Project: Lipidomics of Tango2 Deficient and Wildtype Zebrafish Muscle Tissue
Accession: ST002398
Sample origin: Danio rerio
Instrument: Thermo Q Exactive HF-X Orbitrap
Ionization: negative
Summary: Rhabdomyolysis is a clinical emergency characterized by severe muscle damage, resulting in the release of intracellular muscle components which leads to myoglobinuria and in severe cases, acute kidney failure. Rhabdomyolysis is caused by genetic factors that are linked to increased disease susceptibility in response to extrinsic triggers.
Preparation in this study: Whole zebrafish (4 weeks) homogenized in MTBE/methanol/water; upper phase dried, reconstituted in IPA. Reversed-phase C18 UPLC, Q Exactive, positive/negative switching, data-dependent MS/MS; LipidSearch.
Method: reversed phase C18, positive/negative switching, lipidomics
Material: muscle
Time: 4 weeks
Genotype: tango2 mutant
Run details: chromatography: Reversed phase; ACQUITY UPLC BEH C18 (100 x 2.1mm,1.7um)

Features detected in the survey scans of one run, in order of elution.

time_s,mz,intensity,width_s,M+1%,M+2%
300,550.1753,3.7e5,14,-,-
300,795.5484,3.4e5,8,-,-
301,863.5156,9.2e5,13,-,-
301,736.5883,2.5e5,52,-,-
302,506.3264,4.0e5,13,-,-
302,485.2001,3.3e5,14,-,-
302,1666.9685,2.5e5,30,-,-
304,523.1722,2.1e6,17,25,108
304,527.1659,8.3e5,15,-,-
304,408.1250,3.9e5,27,-,-
304,418.1601,3.4e5,15,-,-
305,381.2320,1.9e5,14,-,-
305,342.9999,1.6e5,23,-,-
308,205.8395,6.1e5,46,-,-
308,506.1665,2.7e5,6,-,-
308,867.0841,2.5e5,8,-,-
309,242.1761,4.2e5,25,-,-
309,365.0029,2.5e5,14,-,-
311,762.6007,2.6e5,19,-,-
311,669.4594,2.3e5,14,-,-
311,680.0285,1.9e5,24,-,-
311,228.9692,1.8e5,10,-,-
311,323.0130,1.7e5,10,-,-
312,329.2484,3.5e5,16,-,-
312,404.0561,3.3e5,14,-,-
312,861.0554,3.0e5,23,-,-
312,415.0175,2.0e5,14,-,-
314,492.0881,6.0e5,10,-,-
314,490.0911,5.3e5,14,-,-
314,332.9973,2.7e5,64,-,-
315,817.5317,1.3e6,10,59,-
317,470.0847,3.0e5,12,-,-
317,895.1355,2.2e5,9,-,-
317,436.0276,2.1e5,28,-,-
317,332.1131,2.0e5,14,-,-
317,599.0491,1.9e5,9,-,-
318,767.5161,1.6e6,10,57,24
318,441.2527,1.7e5,10,-,-
318,201.8346,1.4e5,7,-,-
319,466.0913,1.2e6,13,22,89
319,428.0751,7.7e5,17,-,-
319,301.6741,3.4e5,25,-,-
319,539.0316,2.3e5,38,-,-
319,822.0815,1.8e5,14,-,-
319,308.9970,1.7e5,9,-,-
321,430.0717,7.5e5,19,-,-
321,207.8366,6.0e5,103,-,-
321,385.0091,2.9e5,23,-,-
322,432.0687,2.6e5,14,-,-
322,216.9888,2.3e5,19,-,-
322,669.0518,2.0e5,12,-,-
322,339.0068,1.4e5,10,-,-
324,862.6310,7.7e5,13,-,-
324,843.5488,4.7e5,13,-,-
324,460.1550,2.7e5,31,-,-
324,283.0002,1.4e5,10,-,-
325,468.1508,7.9e5,17,34,67
325,395.1213,4.0e5,26,-,-
325,218.9138,3.6e5,13,-,-
325,864.5241,3.2e5,15,-,-
325,504.1275,3.0e5,15,-,-
325,888.5800,2.9e5,9,-,-
325,381.3379,1.4e5,14,-,-
328,297.8693,2.8e5,23,-,-
330,206.9726,3.5e5,49,-,-
330,863.6275,3.4e5,13,-,-
330,319.8173,3.4e5,10,-,-
330,796.0849,2.9e5,9,-,-
330,1666.9647,2.5e5,18,-,-
330,299.8661,2.5e5,36,-,-
331,464.3154,8.7e5,16,-,-
331,332.1131,2.9e5,49,-,-
331,297.2436,1.7e5,10,-,-
333,863.5277,1.1e6,22,-,-
333,263.8895,3.2e5,38,-,-
333,225.7983,2.4e5,41,-,-
333,456.1328,2.2e5,31,-,-
333,220.8451,2.1e5,28,-,-
333,471.0249,1.8e5,9,-,-
334,221.8426,1.6e6,137,-,-
334,862.5264,3.5e5,75,-,-
334,381.2320,2.3e5,12,-,-
334,246.9998,1.9e5,9,-,-
335,499.3649,6.4e5,18,-,-
335,755.5175,6.3e5,12,49,-
335,201.8348,3.2e5,46,-,-
335,495.1090,3.0e5,13,-,-
335,867.0834,2.0e5,12,-,-
337,481.2031,8.2e5,6,-,-
337,794.0755,3.1e5,25,-,-
337,451.0184,2.6e5,59,-,-
338,209.8337,2.9e5,45,-,-
338,217.8654,2.8e5,101,-,-
340,261.8924,5.1e5,39,-,-
340,218.9255,4.1e5,22,-,-
340,466.3302,3.1e5,12,-,-
340,501.0158,2.1e5,10,-,-
341,861.6055,2.4e5,29,-,-
343,863.5540,7.8e5,19,-,-
343,498.0995,2.9e5,13,-,-
